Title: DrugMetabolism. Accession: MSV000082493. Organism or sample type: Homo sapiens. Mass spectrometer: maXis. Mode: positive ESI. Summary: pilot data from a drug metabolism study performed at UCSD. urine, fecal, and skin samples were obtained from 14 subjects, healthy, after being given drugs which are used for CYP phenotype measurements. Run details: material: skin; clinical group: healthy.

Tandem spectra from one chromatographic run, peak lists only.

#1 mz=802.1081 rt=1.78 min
strong (>30%): 181.082
medium (5-30%): 183.097 182.085 644.001 705.978
weak (<5%): 650.431 618.364 535.900 649.906 425.421 178.020 633.012 436.893 459.884 599.490 667.391 739.955 537.905 197.073 512.513 613.993 663.527 524.854 665.484 667.036 632.933 698.774 268.856 505.099 626.899 644.040 665.748 347.988 549.988 644.965

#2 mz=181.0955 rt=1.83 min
strong (>30%): 159.970 141.961 138.951 85.058 177.987
medium (5-30%): 124.034 165.088 100.939 113.961 130.995 176.981 112.962

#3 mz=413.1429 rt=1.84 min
strong (>30%): 413.139
medium (5-30%): 225.111 250.099 398.439 171.975 120.966 250.045 244.058 251.119 252.093 338.095 149.091 193.083 233.080 303.954 194.975 333.018 367.119 391.931 397.120 237.147
weak (<5%): 253.101 335.042 181.079 185.032 193.011 235.995 333.060

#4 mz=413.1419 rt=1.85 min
strong (>30%): 413.145
medium (5-30%): 225.109 271.950 235.053 329.025 269.981 297.800 165.950 151.042 189.059 235.027 310.369 331.885 369.026 411.134 398.112
weak (<5%): 382.126

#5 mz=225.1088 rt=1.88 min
strong (>30%): 225.108
medium (5-30%): 184.968 153.958 143.031 196.933 183.034 178.940 207.078 120.909 203.056 184.944 165.051 122.017 141.950
weak (<5%): 202.953 144.956 181.084

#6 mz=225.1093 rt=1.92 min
strong (>30%): 225.110
medium (5-30%): 137.057 170.041 133.100 111.073 132.956 153.967 207.150 197.126 147.038 161.132 211.988 137.040 160.993 141.956 193.051
weak (<5%): 205.924

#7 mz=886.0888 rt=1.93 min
strong (>30%): 265.066 644.013
medium (5-30%): 265.138 248.069 843.812 450.915 376.060 678.174 469.910 639.355 677.756 481.113 262.059 573.060 735.810 432.018 525.391 578.536 143.102 676.349 223.061 266.069 529.217 563.114 808.085
weak (<5%): 229.067 546.032 622.032 657.827 860.873 220.101 304.093 579.548 638.974 645.000 791.638

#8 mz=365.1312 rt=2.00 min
strong (>30%): 365.137
medium (5-30%): 205.081 205.256 215.060
weak (<5%): 97.024 243.101 167.061 218.101 339.927 181.086 251.054 307.083 329.169 208.063 206.082 258.867 363.118 319.021

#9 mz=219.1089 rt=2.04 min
strong (>30%): 219.110
medium (5-30%): 105.029 167.094 195.056 180.049 196.048 209.062 186.974 188.983 217.094 215.023 150.096 87.036 145.080 152.925 196.127 203.125 150.998

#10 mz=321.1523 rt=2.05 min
strong (>30%): 321.152 303.138
medium (5-30%): 304.146
weak (<5%): 136.990 145.086 214.018 233.040 247.983 251.078 204.922 217.032 275.054 249.069 265.009 303.178 167.063 197.001 319.234 199.062 305.144

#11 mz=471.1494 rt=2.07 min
strong (>30%): 471.153
medium (5-30%): 225.108 269.140 261.115 131.044 317.081 260.001 318.086 468.768 259.093 353.067 207.068 356.055 383.007 394.003 339.196 267.104 340.120 393.005 403.991 410.193 157.043 189.054 347.058 352.099 269.111 315.119 343.001 356.267 368.084 375.004 426.092
weak (<5%): 267.138 311.061 239.057 350.156

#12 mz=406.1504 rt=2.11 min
strong (>30%): 303.085
medium (5-30%): 151.037 104.066 163.039 304.090 139.039 152.037 209.085
weak (<5%): 119.045 342.029 153.053 233.083 340.091 165.052 360.984 239.003 303.049 204.081 223.083 317.095 323.089 300.969 305.091 321.092 359.067 375.032 97.026 164.916 218.089 285.084 304.026 358.968 123.041 149.061 155.070 164.074

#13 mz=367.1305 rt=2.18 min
strong (>30%): 365.135 321.122
medium (5-30%): 277.094 322.122 217.040 235.048 183.062 170.043 219.094 243.094 233.049 249.133 331.125 365.079
weak (<5%): 217.983 97.028 123.041 257.118 357.180 231.038 264.112 329.104 253.088 295.167 297.132 343.076 349.120 302.085 223.096 191.065 327.102 365.254 231.099 251.065 187.127 241.141

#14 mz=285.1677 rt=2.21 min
strong (>30%): 285.168
medium (5-30%): 283.152 267.163 267.119 133.088 189.110 268.929 205.133 225.099 229.074 99.040 199.023 223.078 93.079 224.096 250.168 255.005 190.053 253.083 222.161 145.060
weak (<5%): 150.063 225.073 256.017 269.088 108.049 164.955 171.116 224.067

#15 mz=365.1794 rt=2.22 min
strong (>30%): 365.179
medium (5-30%): 347.170
weak (<5%): 123.040 127.031 348.175 349.132 205.082 185.078 265.034 301.119 146.087 197.093 303.112 157.051 167.073 76.034 195.100 348.980 102.048 120.075 255.012 223.102 155.035 188.988 327.182 328.136 234.077 240.102 331.091 363.099 259.081 337.137 137.054 245.154 319.098 324.203

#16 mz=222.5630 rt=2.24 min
strong (>30%): 137.030 207.059 191.075 206.114 221.055 135.092 182.061 196.049 149.019 153.048 173.011 202.036 187.072 185.079

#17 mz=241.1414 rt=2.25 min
strong (>30%): 241.140
medium (5-30%): 223.097 201.036 183.062 211.061 209.071 198.988 224.096 167.070 185.081 199.029 231.044 132.101 177.163 163.073
weak (<5%): 138.029 154.141 203.121 219.033 223.140 85.022 90.939 195.877 199.046 200.141 215.064 229.051 217.018 226.139 220.001 205.080

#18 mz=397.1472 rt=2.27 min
strong (>30%): 397.148
medium (5-30%): 235.090 395.177 235.154 300.021 173.112 332.131 181.084
weak (<5%): 225.986 324.203 347.090 251.118 252.123 81.066 185.042 223.093 350.165 155.110 215.123 218.096 227.092 348.016 357.158 380.173 149.012 333.098 234.083 160.131 219.132 247.153 393.973 265.092 379.180 246.058

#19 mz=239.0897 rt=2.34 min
strong (>30%): 239.089
medium (5-30%): 163.073 218.189 223.005 227.083 127.074 151.074 87.040 123.045 223.170 125.056 214.903 222.090 152.036 181.082 213.010 215.001 219.060 138.059 167.071 139.070 162.003 197.079 178.083 175.157 196.994 221.108 223.088 223.130 167.105 217.982 147.110 177.088

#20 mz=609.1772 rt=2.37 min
strong (>30%): 609.180
medium (5-30%): 606.218 365.141 369.177 353.118 251.123 409.179 219.019 325.167 365.093 265.112 311.106 337.142 607.223 306.079 369.206 486.691 582.129 107.079 393.045 417.132 451.690 313.078 390.099 428.372 267.112 307.138 479.151 502.106
weak (<5%): 283.075 468.659 270.930 337.092 416.144 155.105 201.052

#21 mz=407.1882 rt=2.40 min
strong (>30%): 407.188
medium (5-30%): 249.112 209.071
weak (<5%): 261.068 389.105 249.143 405.119 220.101 391.183 390.171 74.949 291.125 137.058 199.065 227.131 133.964 75.039 127.038 155.077 219.157 237.091 250.040 172.128 187.058 209.119 313.123 315.113 333.148 177.061 221.077 313.093 360.978 210.083 235.106 245.025 274.133

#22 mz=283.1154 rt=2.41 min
strong (>30%): 283.118 265.140 281.139
medium (5-30%): 259.026 241.014 266.143 209.112 223.130 277.037 261.038 206.116 253.013
weak (<5%): 223.851 221.013 207.133 166.084 171.060 178.989 165.096 152.059 156.011 185.994 236.956 243.035 267.128 210.077 231.136 240.275 99.041 181.995 218.077 115.038 224.797 267.108 272.053 138.982

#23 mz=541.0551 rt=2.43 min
strong (>30%): 271.031 283.151
medium (5-30%): 156.010 281.136 181.047 265.140 269.135 272.031 284.148 283.119 343.103 199.061
weak (<5%): 479.244 267.148 273.025 329.148 207.058 245.071 145.047 353.148 370.676 355.202 243.045 311.145 539.158 271.119 285.106 142.014 282.139 285.068 493.197 266.169 152.044 240.101 242.125 366.137

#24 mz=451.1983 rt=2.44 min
strong (>30%): 283.147 347.152 421.177 281.137 211.082 155.068 291.038 435.215 317.140 320.086 235.175 396.173 156.988 257.049 121.060 163.059 184.065 225.071 235.102 321.186 346.124 195.096 229.077 233.077 267.131 328.105 381.255 198.101 247.089 252.089 415.067 161.053 163.036 181.078 227.977 233.112

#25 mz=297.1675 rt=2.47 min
strong (>30%): 297.166
medium (5-30%): 209.116 295.117 295.160 237.119 225.058 132.104 127.114
weak (<5%): 203.107 263.132 287.019 102.098 290.098 138.056 201.010 167.095 263.165 155.048 136.074 137.053 144.100 237.189 287.172 113.957 183.103 195.099 238.044 281.173 237.043 279.188 186.085 192.005 219.054 260.129 85.059 93.067

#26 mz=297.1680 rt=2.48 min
strong (>30%): 297.167
medium (5-30%): 86.090 227.048 284.070 159.120 126.077 159.065
weak (<5%): 93.072 153.087 279.089 169.088 151.109 197.032 122.068 127.027 268.130 161.092 203.133 182.122 239.085 272.054 188.113 195.065 202.101 224.101 281.047 141.052 149.087 189.116 226.110 231.031 163.107 167.067 167.107 222.023 252.073

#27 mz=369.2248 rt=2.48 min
strong (>30%): 369.226
medium (5-30%): 367.176 367.203 177.055 351.219 319.104 205.068 328.991
weak (<5%): 270.112 349.211 246.062 196.026 308.091 253.112 367.096 324.020 95.045 254.059 205.124 339.152 351.176 366.130 171.125 221.117 238.112 247.079 272.983 124.988 311.179 321.169 353.157 109.057 85.025 110.992 367.125 181.049

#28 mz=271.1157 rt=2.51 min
strong (>30%): 271.115
medium (5-30%): 156.004 197.078 259.232 255.133 235.104 209.111 201.070 143.067 224.882 253.143 178.074 179.105 184.121 188.089 210.149 226.076 243.098 206.084 214.125 210.098 211.141 224.037 171.098 215.129 245.099 269.149 121.096 167.100 207.088 200.982 135.073 157.035 250.114
weak (<5%): 183.100

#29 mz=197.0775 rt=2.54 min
strong (>30%): 197.075
medium (5-30%): 154.118 181.126 165.065 108.023 173.076
weak (<5%): 154.085 183.064

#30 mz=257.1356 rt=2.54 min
strong (>30%): 257.136
medium (5-30%): 201.109 197.076 85.027 223.136 174.968 232.060 237.072 124.071 137.094 224.097 166.099 198.935 199.086 223.077 173.057 205.968 242.094 95.079 187.989 233.091 133.103 221.131 177.094 181.084 223.095 231.061 117.050
weak (<5%): 149.974 198.147 215.052 216.156 239.169 126.087 141.087 209.119

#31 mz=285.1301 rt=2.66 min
strong (>30%): 156.008 285.129 283.151 123.040
medium (5-30%): 216.042 201.128 123.071 157.007 108.041 237.070 267.170 158.993 265.152 255.077 193.089 181.045 218.875 269.134 163.065 164.076 170.061 143.103 165.065 197.117 101.055 225.152 267.116 219.092 241.104 249.105 105.032 158.005 215.131 230.075 233.068 89.060

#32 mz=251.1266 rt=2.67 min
strong (>30%): 251.125
medium (5-30%): 155.030 228.961
weak (<5%): 194.000 164.083 129.062 178.990 171.035 201.021 219.017 217.155 229.071 163.101 149.094 212.068 145.096 243.867 99.040 147.075 133.067 149.058 213.039 233.118 223.081

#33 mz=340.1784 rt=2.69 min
strong (>30%): 340.177
medium (5-30%): 338.111 181.051 338.169 158.995 287.159 307.194 253.145 305.169 163.071 207.063 181.105 338.202 220.093 240.082 111.043 153.034 166.099 221.119 222.098 229.105 99.078 188.105 277.172 323.183 131.000 173.091 216.010 277.099 155.102 131.085 181.077 183.139 223.092 229.154 242.108

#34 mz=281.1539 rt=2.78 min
strong (>30%): 107.046 133.062 187.111 268.095 147.077 185.046
medium (5-30%): 188.115 161.095 261.044 108.050 165.089 263.135 219.012 206.066 175.156 259.095 279.121 99.038 162.095 223.123 259.824 149.094 223.093 139.048 148.086 199.005 243.055 101.057 176.999 177.050
weak (<5%): 230.021 277.070 173.107 224.093 185.078 115.954

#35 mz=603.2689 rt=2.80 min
strong (>30%): 415.164
medium (5-30%): 416.168 245.069 263.081 227.059
weak (<5%): 417.169 433.173 209.048 264.087 228.061 419.158

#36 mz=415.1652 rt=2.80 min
strong (>30%): 415.165 263.080 245.069
medium (5-30%): 227.058 209.049 210.121 166.087 133.084 413.207 144.075 89.056
weak (<5%): 178.114 281.087 177.111 247.080 264.078 309.181 188.103 140.130 261.048 124.043 165.092 228.057 229.064 199.123 245.128 260.061 296.854 324.129 406.242 146.092 243.155 143.105 246.082 396.125 149.059

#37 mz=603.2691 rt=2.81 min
strong (>30%): 415.164
medium (5-30%): 416.167 245.070 263.082
weak (<5%): 227.057 307.152 433.178 417.162 365.139 291.118 228.065 600.308 337.102 431.146 434.184 414.126 268.084 324.144 473.212 601.284 353.109 413.125 333.175 441.153 598.201 309.178 416.097

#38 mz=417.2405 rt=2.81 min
strong (>30%): 415.167 245.072 263.080 144.075 166.090
medium (5-30%): 210.115 188.104 89.055 415.100 227.055 133.083 373.156 209.118 177.115 209.050 417.246 249.055 317.171 401.171 90.061 133.069 261.043 228.082 124.086 287.094 229.097 218.109 220.033 326.161 342.663 265.095 210.093 281.085 289.152 264.084 185.047

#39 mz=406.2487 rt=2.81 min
strong (>30%): 133.083 89.055 102.066
medium (5-30%): 177.109 221.137 349.163 111.067 87.039 396.234 272.128 155.097 267.085 353.224 183.096 209.117 237.109 129.079 380.197 404.197 213.139 205.087 167.065 261.048 313.123 190.117 260.133 309.664 369.234 206.074 273.186 281.166 178.100 189.055 217.094 252.073 298.128

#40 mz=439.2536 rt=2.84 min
strong (>30%): 133.082 89.055 166.090 188.101 439.249 437.240 177.107 144.072 210.113
medium (5-30%): 421.231 199.056 261.112 146.097 265.106 435.226 221.138 199.090 249.147 155.068 167.094 265.148 267.112 189.042 365.185 279.122 284.027 122.061 137.064 253.114 339.083 145.074 179.065 192.045 267.183 314.144
